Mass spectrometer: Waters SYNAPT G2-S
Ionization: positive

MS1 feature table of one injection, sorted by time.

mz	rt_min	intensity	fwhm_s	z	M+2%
837.597	19.56	3.7e2	64	-	-
503.302	19.56	3.6e2	24	-	-
479.625	19.56	3.4e2	41	-	-
343.073	19.62	7.1e2	118	-	-
652.410	19.62	7.0e2	172	-	-
459.281	19.62	6.7e2	103	-	-
292.190	19.62	5.6e2	57	-	-
166.134	19.62	5.0e2	155	-	-
198.186	19.62	4.7e2	45	-	-
270.217	19.62	4.6e2	66	-	-
746.550	19.62	4.4e2	49	-	-
509.359	19.62	4.3e2	64	-	-
516.537	19.62	4.3e2	45	-	-
331.152	19.62	3.6e2	15	-	-
788.594	19.62	3.5e2	66	-	-
335.166	19.62	3.5e2	20	-	-
631.110	19.68	9.7e2	115	-	-
848.768	19.68	6.3e2	37	-	-
279.206	19.68	5.0e2	73	-	-
814.629	19.68	4.6e2	29	-	-
760.580	19.68	4.2e2	29	-	-
224.175	19.68	3.9e2	32	-	-
359.242	19.68	3.8e2	37	-	-
315.177	19.68	3.7e2	45	-	-
151.123	19.68	3.7e2	20	-	-
439.193	19.76	1.2e3	135	-	-
693.182	19.76	7.3e2	45	-	-
495.266	19.76	6.5e2	110	-	-
845.700	19.76	6.3e2	25	-	-
153.091	19.76	5.5e2	115	-	-
237.079	19.76	5.3e2	45	-	-
844.671	19.76	4.9e2	41	-	-
226.143	19.76	4.8e2	57	-	-
246.123	19.76	4.2e2	32	-	-
213.241	19.76	3.3e2	37	-	-
388.393	19.82	1.4e3	229	1	-
454.605	19.82	8.0e2	57	-	-
753.235	19.82	6.9e2	213	-	-
468.388	19.82	4.7e2	52	-	-
393.205	19.82	4.1e2	41	-	-
